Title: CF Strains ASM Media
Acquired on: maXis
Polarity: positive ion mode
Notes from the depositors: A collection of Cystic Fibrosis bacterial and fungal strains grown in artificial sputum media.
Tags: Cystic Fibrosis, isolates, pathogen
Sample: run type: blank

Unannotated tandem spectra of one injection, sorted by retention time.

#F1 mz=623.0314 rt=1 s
{"m_z": [289.9441, 331.9537, 391.9726, 393.9706, 413.9791, 415.9727, 455.9882, 475.9909, 477.9889, 540.0050, 541.0092, 558.0163, 621.3232, 623.0319], "h": [186, 151, 98, 357, 223, 136, 248, 282, 394, 859, 154, 499, 90, 999]}

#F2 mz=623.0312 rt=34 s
{"m_z": [287.9489, 331.9518, 349.9625, 351.9572, 393.9726, 415.9715, 455.9868, 457.9799, 475.9946, 477.9893, 540.0049, 541.0046, 558.0171, 623.0298], "h": [85, 130, 86, 86, 184, 194, 212, 154, 192, 418, 897, 98, 543, 999]}

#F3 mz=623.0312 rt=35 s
{"m_z": [287.9496, 331.9521, 349.9659, 351.9605, 393.9672, 413.9755, 415.9753, 455.9859, 475.9929, 477.9894, 540.0068, 541.0075, 558.0146, 623.0320], "h": [86, 113, 101, 113, 168, 87, 127, 159, 199, 305, 999, 186, 259, 925]}

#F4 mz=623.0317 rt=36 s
{"m_z": [125.9902, 289.9412, 333.9469, 351.9571, 393.9730, 415.9725, 416.9586, 455.9857, 475.9919, 477.9908, 540.0062, 541.0079, 558.0138, 623.0317], "h": [100, 93, 96, 103, 141, 118, 113, 230, 243, 287, 905, 206, 302, 999]}

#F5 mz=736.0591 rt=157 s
{"m_z": [115.0403, 183.0209, 356.9076, 365.8825, 436.7980, 467.8115, 480.3805, 514.8433, 532.9146, 554.8083, 637.7831, 644.0087, 645.0187, 646.0983], "h": [153, 96, 96, 105, 98, 125, 96, 118, 107, 96, 118, 999, 319, 96]}

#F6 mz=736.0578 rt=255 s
{"m_z": [115.0354, 172.9812, 261.2589, 271.7794, 308.8725, 339.9740, 399.1349, 466.9907, 500.7561, 526.8521, 528.6604, 644.0070, 644.1701, 645.0151], "h": [135, 111, 143, 148, 128, 115, 145, 119, 111, 137, 111, 999, 139, 269]}

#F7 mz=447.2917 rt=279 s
{"m_z": [130.9988, 150.9953, 226.9308, 228.9296, 238.9809, 239.1131, 242.8964, 313.1948, 317.0340, 335.9793, 339.2227, 399.4205, 430.0235, 447.2913], "h": [103, 138, 116, 109, 120, 109, 116, 122, 118, 114, 101, 109, 109, 999]}

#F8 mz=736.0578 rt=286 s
{"m_z": [115.0354, 149.0379, 231.9382, 240.9642, 257.1718, 366.0880, 457.0738, 511.1246, 527.1667, 546.9889, 603.6927, 643.2620, 644.0078, 645.0156], "h": [336, 106, 114, 153, 106, 141, 126, 106, 106, 118, 120, 104, 999, 147]}

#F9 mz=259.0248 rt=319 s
{"m_z": [98.9712, 103.0769, 131.0007, 132.0131, 149.0169, 166.9767, 167.0158, 173.0070, 175.0103, 175.0576, 176.0585, 188.0841, 227.0443, 240.2699], "h": [87, 104, 999, 93, 239, 124, 180, 87, 104, 89, 87, 135, 109, 93]}

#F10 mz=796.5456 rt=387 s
{"m_z": [102.0604, 123.0774, 140.9907, 221.1587, 262.8547, 268.2709, 410.9562, 642.3193, 647.0334, 664.9903, 701.0308, 729.2408, 732.0242, 796.5467], "h": [184, 213, 191, 259, 202, 188, 202, 213, 213, 252, 174, 216, 202, 999]}

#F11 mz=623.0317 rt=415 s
{"m_z": [227.9591, 269.9361, 393.9704, 394.9663, 413.9720, 415.9700, 455.9865, 475.9971, 477.9915, 478.9840, 540.0049, 541.0107, 558.0205, 623.0320], "h": [81, 84, 302, 83, 146, 132, 119, 210, 349, 82, 648, 211, 231, 999]}

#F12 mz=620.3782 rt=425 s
{"m_z": [274.9351, 289.9518, 351.9572, 372.9489, 393.9752, 413.9868, 415.9711, 455.9807, 457.9820, 475.9960, 477.9906, 540.0058, 541.0079, 558.0131], "h": [98, 121, 124, 98, 208, 129, 148, 155, 152, 216, 353, 999, 205, 236]}

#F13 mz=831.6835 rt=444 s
{"m_z": [149.0111, 171.1012, 184.0729, 184.1203, 185.0746, 186.0670, 210.0822, 239.2299, 399.9928, 689.6375, 712.5144, 720.0530, 768.5847, 829.0413], "h": [87, 76, 999, 76, 201, 84, 76, 89, 94, 176, 96, 80, 84, 86]}

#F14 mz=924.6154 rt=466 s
{"m_z": [162.0739, 166.9226, 252.2640, 319.0087, 437.2056, 562.9763, 591.5336, 741.4669, 782.5513, 789.9791, 808.6055, 922.0115, 923.0129, 923.1062], "h": [57, 52, 55, 64, 52, 56, 179, 51, 51, 51, 57, 999, 421, 51]}

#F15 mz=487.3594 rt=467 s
{"m_z": [107.0871, 109.1021, 185.1002, 188.0353, 218.0069, 253.0727, 274.1437, 300.9547, 371.1643, 404.3540, 469.3089, 472.2764, 485.2989, 487.3600], "h": [105, 58, 52, 82, 35, 81, 50, 96, 60, 60, 55, 66, 36, 999]}

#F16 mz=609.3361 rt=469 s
{"m_z": [82.9426, 162.1011, 164.1499, 164.9174, 178.1272, 220.1161, 245.2097, 261.1299, 263.1607, 319.1502, 412.5006, 549.3244, 576.1494, 609.3394], "h": [90, 101, 87, 72, 80, 82, 67, 72, 114, 70, 72, 105, 74, 999]}

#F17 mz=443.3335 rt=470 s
{"m_z": [123.1183, 137.0996, 163.0211, 163.1455, 189.7755, 212.9963, 236.8712, 248.9751, 267.8606, 349.2726, 357.1891, 398.1539, 399.2269, 443.3352], "h": [84, 64, 70, 66, 79, 69, 97, 63, 105, 84, 73, 63, 82, 999]}

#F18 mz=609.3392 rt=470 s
{"m_z": [142.9398, 146.9797, 247.1654, 310.9857, 322.0654, 330.1782, 352.8070, 353.1170, 422.1410, 427.6809, 457.4133, 521.1768, 592.4769, 609.3359], "h": [82, 75, 63, 72, 99, 103, 77, 69, 63, 66, 74, 101, 75, 999]}

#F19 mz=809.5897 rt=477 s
{"m_z": [146.9830, 184.0727, 186.9167, 207.9986, 241.0937, 295.1448, 312.8712, 406.3391, 551.4983, 600.9117, 623.2631, 625.5008, 786.6606, 809.5938], "h": [135, 999, 124, 208, 145, 131, 138, 114, 133, 133, 119, 131, 138, 182]}

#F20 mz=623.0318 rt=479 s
{"m_z": [186.9642, 271.9297, 289.9414, 351.9569, 393.9730, 413.9812, 415.9718, 455.9849, 475.9903, 477.9873, 540.0070, 558.0128, 559.0265, 623.0297], "h": [127, 99, 137, 113, 177, 105, 163, 264, 191, 381, 999, 316, 127, 848]}

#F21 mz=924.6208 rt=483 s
{"m_z": [106.9698, 162.0766, 184.0847, 313.2743, 589.5373, 591.5310, 592.5423, 697.4774, 711.4429, 723.9896, 808.5694, 900.7653, 922.0082, 923.0110], "h": [56, 118, 67, 69, 75, 171, 141, 55, 56, 59, 67, 53, 999, 360]}

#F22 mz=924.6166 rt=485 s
{"m_z": [104.1068, 406.7758, 525.2740, 591.5315, 592.5354, 698.9638, 717.6971, 762.5071, 763.5504, 798.7442, 921.3088, 922.0087, 922.1321, 923.0097], "h": [67, 77, 70, 186, 125, 69, 65, 72, 67, 66, 80, 999, 88, 327]}

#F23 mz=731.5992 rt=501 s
{"m_z": [87.0419, 124.9985, 184.0738, 235.2466, 241.0165, 310.3168, 314.2758, 351.2893, 384.2834, 563.5421, 589.5175, 590.5190, 591.5288, 656.5286], "h": [48, 59, 999, 50, 51, 56, 47, 47, 52, 49, 172, 77, 105, 62]}

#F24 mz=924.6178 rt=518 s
{"m_z": [144.0687, 162.0761, 200.1247, 339.2833, 589.5162, 590.4085, 591.5302, 592.5334, 593.5405, 810.5748, 877.6132, 922.0080, 922.2356, 923.0148], "h": [56, 273, 55, 87, 123, 56, 244, 102, 69, 58, 54, 999, 56, 313]}

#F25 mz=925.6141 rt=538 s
{"m_z": [114.0574, 144.0664, 162.0769, 184.0768, 211.0834, 373.9113, 502.3277, 589.5175, 590.5219, 591.5316, 592.5428, 922.0113, 923.0043, 924.0177], "h": [105, 174, 404, 106, 100, 102, 108, 254, 141, 329, 247, 999, 401, 146]}

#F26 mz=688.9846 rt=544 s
{"m_z": [97.1017, 116.9736, 239.2360, 242.2867, 282.2797, 291.2612, 313.2724, 326.1599, 367.2719, 549.4866, 551.3716, 551.4053, 551.5040, 552.5073], "h": [49, 49, 72, 50, 55, 56, 53, 47, 84, 126, 54, 48, 999, 207]}

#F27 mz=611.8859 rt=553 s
{"m_z": [85.1073, 87.0446, 99.0801, 145.0848, 200.1205, 224.1395, 256.1747, 340.3658, 361.3035, 417.2419, 598.6282, 609.3373, 610.3355, 611.8925], "h": [157, 999, 189, 174, 186, 165, 162, 167, 165, 157, 160, 336, 314, 314]}

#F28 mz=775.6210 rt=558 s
{"m_z": [98.9832, 130.9419, 145.0892, 153.8149, 173.1196, 184.0732, 185.0803, 186.0785, 288.2663, 565.0198, 605.5595, 633.5756, 677.6395, 775.6102], "h": [76, 76, 94, 87, 79, 999, 111, 80, 87, 84, 103, 219, 78, 108]}

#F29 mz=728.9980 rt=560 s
{"m_z": [55.9467, 117.0916, 171.2157, 184.0731, 185.0751, 186.1188, 215.1751, 244.1653, 589.5168, 589.5538, 590.5306, 591.5269, 592.5319, 729.0003], "h": [38, 58, 37, 999, 92, 38, 43, 49, 156, 87, 40, 106, 54, 68]}

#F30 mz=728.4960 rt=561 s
{"m_z": [115.0764, 117.0900, 157.1050, 184.0736, 185.0793, 186.1250, 233.1697, 291.2131, 294.2780, 589.5267, 590.5192, 590.5508, 591.5330, 728.5013], "h": [45, 68, 79, 999, 50, 108, 75, 45, 47, 110, 53, 46, 151, 63]}

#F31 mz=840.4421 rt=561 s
{"m_z": [184.0736, 264.2660, 264.2923, 274.9244, 313.2828, 466.1420, 477.1663, 577.5264, 780.3976, 780.5845, 782.5702, 783.5885, 804.4335, 818.3978], "h": [999, 206, 116, 110, 129, 162, 118, 239, 116, 110, 138, 121, 123, 119]}

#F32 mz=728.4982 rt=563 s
{"m_z": [86.0961, 117.0903, 184.0742, 186.1248, 213.1270, 215.1388, 233.1753, 255.1608, 589.5224, 590.5300, 591.5298, 725.5079, 726.5047, 728.5042], "h": [47, 58, 999, 98, 47, 110, 77, 54, 130, 77, 153, 45, 47, 46]}

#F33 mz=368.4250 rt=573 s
{"m_z": [81.0706, 117.0811, 124.9998, 177.1314, 182.0060, 183.1879, 184.0736, 202.1066, 206.2050, 211.8002, 264.2652, 324.3155, 326.3251, 368.4219], "h": [105, 98, 217, 58, 144, 147, 517, 140, 54, 109, 70, 114, 91, 999]}

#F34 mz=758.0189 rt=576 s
{"m_z": [117.0922, 124.9983, 175.1332, 184.0735, 185.0775, 186.1242, 244.1652, 302.7056, 617.5458, 754.5357, 754.5530, 755.4534, 755.5259, 756.0381], "h": [28, 36, 24, 999, 86, 60, 34, 31, 26, 27, 27, 28, 28, 26]}

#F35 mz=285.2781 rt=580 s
{"m_z": [71.9378, 146.0623, 147.0654, 174.0564, 175.0622, 177.0863, 186.0548, 187.0541, 188.0704, 189.0798, 200.1050, 202.0848, 212.0663, 216.0653], "h": [107, 149, 203, 315, 776, 106, 999, 104, 538, 188, 133, 244, 205, 137]}

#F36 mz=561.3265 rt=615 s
{"m_z": [189.1245, 252.2670, 281.2928, 282.2793, 293.0925, 299.3046, 309.3252, 310.3107, 325.3345, 327.3330, 345.3350, 559.3864, 559.5192, 561.3232], "h": [91, 97, 309, 877, 99, 357, 319, 999, 106, 157, 111, 433, 236, 330]}

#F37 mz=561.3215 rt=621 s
{"m_z": [124.0870, 225.1403, 242.0603, 281.2910, 282.2779, 299.3039, 302.3629, 309.3257, 310.3079, 327.3358, 493.4420, 559.3829, 559.5142, 561.3228], "h": [108, 99, 102, 380, 985, 207, 106, 227, 999, 277, 106, 219, 594, 250]}

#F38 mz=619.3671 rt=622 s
{"m_z": [125.9921, 264.2675, 269.9347, 282.2755, 289.9412, 329.9568, 393.9675, 455.9833, 475.9894, 477.9870, 540.0048, 558.0178, 617.5089, 619.3643], "h": [198, 264, 217, 186, 229, 186, 320, 477, 219, 400, 999, 667, 192, 270]}

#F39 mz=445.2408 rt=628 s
{"m_z": [107.9632, 133.1004, 145.0942, 183.0695, 249.1856, 281.1426, 335.0183, 340.1682, 341.1899, 342.1987, 357.2384, 399.2295, 443.2928, 445.2348], "h": [154, 160, 169, 175, 187, 226, 181, 166, 166, 245, 145, 408, 145, 999]}

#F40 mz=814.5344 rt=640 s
{"m_z": [87.0433, 145.0846, 184.0740, 200.1177, 203.1261, 229.1429, 233.1686, 244.1682, 258.1613, 261.1643, 319.2174, 796.6808, 812.5452, 814.5336], "h": [341, 160, 470, 411, 173, 999, 177, 160, 211, 156, 164, 213, 259, 213]}

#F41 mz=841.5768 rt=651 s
{"m_z": [87.0436, 159.1408, 200.1179, 203.1264, 204.1353, 230.1475, 258.1606, 261.1695, 287.1869, 319.2062, 533.3450, 587.3970, 835.6544, 841.5740], "h": [151, 145, 999, 325, 233, 276, 249, 253, 278, 179, 219, 145, 145, 230]}

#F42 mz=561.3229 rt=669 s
{"m_z": [87.0476, 206.8966, 231.0341, 282.2779, 309.3277, 310.3070, 354.9768, 357.2012, 456.4583, 538.1320, 542.6884, 559.3877, 559.5198, 561.3235], "h": [120, 127, 207, 674, 123, 245, 125, 149, 134, 147, 176, 539, 453, 999]}

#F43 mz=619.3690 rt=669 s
{"m_z": [194.1246, 262.2502, 295.3092, 374.1807, 393.9709, 413.9803, 415.9775, 455.9918, 475.9879, 540.0083, 558.0199, 560.5222, 617.4564, 619.3668], "h": [266, 610, 298, 280, 298, 536, 249, 249, 536, 999, 480, 266, 242, 424]}

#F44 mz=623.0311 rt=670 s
{"m_z": [262.2520, 269.9375, 274.9279, 331.9554, 349.9588, 475.9941, 477.7183, 477.9904, 540.0048, 541.0043, 558.0211, 573.3513, 619.3615, 623.0294], "h": [340, 197, 204, 199, 236, 321, 189, 542, 962, 193, 503, 295, 225, 999]}

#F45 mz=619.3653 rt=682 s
{"m_z": [139.1557, 262.2575, 270.0059, 393.9718, 415.9886, 455.9935, 477.9898, 540.0032, 541.0257, 558.0139, 573.3502, 617.4753, 617.5634, 619.3649], "h": [269, 687, 285, 316, 394, 386, 258, 488, 363, 441, 265, 261, 308, 999]}

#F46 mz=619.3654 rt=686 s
{"m_z": [224.2351, 262.2567, 264.2721, 275.0598, 321.3992, 323.3301, 333.9460, 455.8594, 455.9831, 475.9917, 477.9883, 540.0064, 616.5890, 619.3608], "h": [258, 413, 356, 287, 279, 254, 340, 258, 512, 295, 585, 979, 279, 999]}

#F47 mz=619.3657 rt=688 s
{"m_z": [95.0849, 99.9925, 125.9900, 199.0912, 262.2505, 264.2644, 289.1346, 311.9471, 393.9776, 477.9935, 540.0023, 558.0187, 573.3655, 619.3634], "h": [190, 193, 400, 199, 254, 245, 190, 184, 272, 389, 488, 353, 222, 999]}

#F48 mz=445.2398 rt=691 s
{"m_z": [123.0795, 179.8826, 211.9967, 249.0504, 295.1855, 297.1697, 320.1597, 341.2180, 357.3507, 399.2378, 399.2812, 400.2387, 443.3112, 445.2369], "h": [98, 94, 94, 100, 112, 104, 96, 100, 136, 144, 102, 118, 162, 999]}

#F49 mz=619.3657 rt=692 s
{"m_z": [191.9698, 291.7903, 298.9680, 351.9640, 413.9760, 415.9654, 477.9948, 540.0080, 553.3668, 558.0500, 559.5142, 560.4315, 617.5622, 619.3699], "h": [329, 283, 319, 283, 388, 338, 329, 949, 315, 260, 324, 265, 260, 999]}

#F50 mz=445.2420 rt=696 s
{"m_z": [170.8023, 175.0369, 183.0665, 191.0018, 233.0475, 264.9959, 283.1392, 291.9876, 341.2026, 397.3218, 399.2332, 399.2697, 443.3075, 445.2403], "h": [132, 91, 162, 110, 110, 106, 93, 110, 97, 166, 162, 208, 95, 999]}

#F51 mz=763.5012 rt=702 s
{"m_z": [169.2184, 177.1152, 184.0725, 264.2679, 275.2175, 285.0096, 363.3579, 458.9832, 491.3339, 535.3350, 603.5294, 625.5152, 695.6089, 763.5011], "h": [117, 131, 999, 137, 137, 121, 125, 102, 107, 129, 107, 175, 129, 281]}

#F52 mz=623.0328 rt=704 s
{"m_z": [244.9240, 269.9361, 288.9434, 331.9672, 413.9809, 449.2752, 455.9962, 478.0497, 540.0129, 558.0120, 619.3715, 620.3745, 621.3794, 623.0349], "h": [326, 424, 326, 365, 546, 336, 341, 326, 999, 468, 463, 395, 429, 673]}

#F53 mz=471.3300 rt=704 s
{"m_z": [90.9783, 150.1223, 155.9973, 234.0411, 238.1032, 287.1776, 314.9637, 357.4228, 383.1157, 405.9670, 427.3283, 469.3095, 469.4129, 471.3279], "h": [115, 68, 62, 109, 118, 86, 64, 103, 86, 92, 100, 98, 96, 999]}

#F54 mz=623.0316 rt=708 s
{"m_z": [216.9135, 231.0730, 251.2577, 290.0038, 298.9923, 331.9507, 393.9763, 477.9857, 478.9830, 540.0040, 558.0861, 620.3630, 621.4091, 623.0323], "h": [202, 186, 183, 272, 199, 302, 376, 403, 272, 724, 189, 199, 241, 999]}

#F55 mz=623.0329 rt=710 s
{"m_z": [226.9550, 248.9221, 282.2870, 307.2605, 310.3064, 331.9606, 353.9534, 413.9816, 477.9970, 540.0094, 574.3577, 619.3818, 620.4280, 623.0344], "h": [335, 335, 335, 383, 340, 478, 329, 398, 882, 553, 329, 451, 329, 999]}

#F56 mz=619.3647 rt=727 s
{"m_z": [125.0990, 141.9837, 158.9655, 213.1037, 262.2619, 329.9615, 331.9469, 371.9529, 383.0061, 393.9673, 477.9921, 540.0069, 558.0195, 619.3639], "h": [170, 191, 173, 167, 206, 200, 206, 220, 179, 235, 341, 543, 335, 999]}

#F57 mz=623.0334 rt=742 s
{"m_z": [88.0500, 290.9356, 331.9535, 351.9633, 373.9689, 393.9690, 468.1473, 475.9940, 477.9917, 540.0071, 540.9982, 558.0124, 619.3648, 623.0298], "h": [328, 359, 666, 364, 354, 436, 343, 487, 543, 947, 410, 405, 543, 999]}

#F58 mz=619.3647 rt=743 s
{"m_z": [115.0741, 131.9582, 257.0437, 331.9610, 455.9826, 475.9858, 477.9929, 520.0043, 528.3574, 540.0055, 558.0211, 573.3716, 574.3515, 619.3690], "h": [185, 167, 179, 219, 286, 344, 214, 179, 173, 664, 205, 173, 208, 999]}

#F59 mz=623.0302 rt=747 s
{"m_z": [165.9300, 237.8974, 240.8715, 282.2801, 354.3697, 356.9640, 393.9768, 455.9778, 477.9851, 540.0068, 541.0117, 558.0159, 619.3649, 623.0348], "h": [444, 343, 318, 338, 363, 303, 803, 338, 626, 606, 414, 368, 480, 999]}

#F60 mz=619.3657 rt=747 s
{"m_z": [218.1536, 241.1399, 268.9909, 280.2698, 413.9691, 415.9654, 455.9747, 457.9875, 475.9853, 477.9826, 540.0115, 558.0050, 615.7031, 619.3656], "h": [227, 255, 251, 270, 294, 384, 278, 282, 521, 270, 603, 317, 266, 999]}

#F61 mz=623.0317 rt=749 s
{"m_z": [222.9898, 269.9313, 285.9564, 327.8786, 415.9684, 455.9843, 477.9879, 478.0004, 540.0027, 541.0068, 619.3715, 620.3738, 620.5802, 623.0286], "h": [196, 231, 202, 185, 240, 358, 199, 185, 626, 205, 326, 580, 205, 999]}

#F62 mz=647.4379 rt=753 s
{"m_z": [102.0864, 191.1829, 192.9267, 219.2058, 249.1288, 252.2681, 264.2690, 265.2698, 282.2775, 330.2107, 368.3910, 471.1578, 632.6185, 647.4323], "h": [85, 103, 105, 82, 100, 217, 999, 324, 370, 100, 173, 84, 110, 249]}

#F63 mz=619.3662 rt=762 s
{"m_z": [87.0455, 162.9780, 288.9483, 299.9724, 330.9986, 371.6539, 399.3049, 455.9796, 540.0031, 540.9995, 558.0190, 558.3955, 602.0166, 619.3663], "h": [109, 109, 111, 128, 117, 132, 119, 186, 297, 135, 358, 120, 117, 999]}

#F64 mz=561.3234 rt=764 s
{"m_z": [123.0420, 226.9587, 266.2884, 290.0680, 309.3124, 310.3120, 379.1373, 452.2076, 457.1711, 515.3225, 559.3773, 559.4708, 559.5196, 561.3212], "h": [122, 133, 144, 115, 127, 131, 111, 138, 129, 435, 613, 178, 362, 999]}

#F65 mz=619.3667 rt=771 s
{"m_z": [58.9399, 149.0253, 261.0716, 265.2702, 271.9718, 287.9113, 354.9565, 455.9935, 477.9876, 540.0020, 615.5770, 616.5765, 617.4555, 619.3599], "h": [297, 254, 254, 339, 325, 325, 353, 410, 495, 928, 452, 438, 278, 999]}

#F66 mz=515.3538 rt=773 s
{"m_z": [146.0556, 174.9025, 220.8451, 221.1229, 256.2621, 283.2623, 353.2289, 354.8222, 381.7913, 512.4908, 513.3463, 513.4061, 513.5156, 515.3528], "h": [150, 156, 166, 139, 126, 139, 156, 153, 120, 147, 139, 265, 243, 999]}

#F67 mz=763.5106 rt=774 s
{"m_z": [101.0684, 102.1245, 115.0699, 120.9625, 124.9966, 164.0061, 184.0746, 265.2479, 301.2027, 371.1557, 470.3511, 492.3522, 603.5403, 761.5808], "h": [266, 202, 136, 150, 145, 200, 999, 173, 155, 145, 150, 183, 158, 153]}

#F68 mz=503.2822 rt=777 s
{"m_z": [96.0215, 241.9961, 280.2602, 313.1776, 313.2691, 357.1826, 437.2058, 446.3307, 457.2743, 458.3015, 465.3818, 468.3712, 488.3741, 503.2809], "h": [126, 100, 108, 102, 133, 110, 108, 114, 170, 124, 126, 149, 122, 999]}

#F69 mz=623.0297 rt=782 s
{"m_z": [124.0426, 252.2642, 264.2679, 282.2774, 300.9987, 393.9692, 415.9683, 486.9716, 540.0057, 558.0073, 604.5966, 620.3734, 621.3624, 623.0306], "h": [175, 344, 999, 434, 199, 170, 283, 162, 564, 291, 233, 352, 162, 458]}

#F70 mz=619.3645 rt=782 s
{"m_z": [181.1267, 252.2662, 264.2682, 282.2755, 333.9510, 353.9497, 476.0020, 477.9841, 540.0038, 558.0171, 573.3508, 604.6089, 616.5775, 619.3640], "h": [226, 222, 999, 367, 226, 307, 318, 342, 886, 332, 226, 268, 568, 600]}

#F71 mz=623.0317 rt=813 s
{"m_z": [329.9540, 331.9533, 332.9304, 351.9569, 393.9711, 413.9708, 415.9745, 455.9930, 475.9930, 477.9876, 540.0067, 541.0075, 558.0195, 623.0314], "h": [100, 136, 97, 98, 288, 233, 188, 221, 223, 414, 999, 176, 316, 872]}

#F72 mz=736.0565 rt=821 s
{"m_z": [115.0365, 131.0011, 191.9341, 331.9579, 397.0285, 537.0110, 554.1342, 599.0516, 610.8394, 616.7936, 644.0143, 644.7448, 645.0128, 647.9539], "h": [162, 125, 207, 169, 140, 147, 129, 140, 169, 131, 999, 138, 127, 125]}

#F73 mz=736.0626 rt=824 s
{"m_z": [115.0360, 293.0516, 473.5300, 485.1062, 486.2365, 520.4741, 539.2061, 545.4555, 548.2260, 622.0272, 637.8082, 644.0110, 645.0182, 657.2571], "h": [230, 168, 144, 139, 173, 127, 135, 144, 166, 151, 130, 999, 447, 146]}
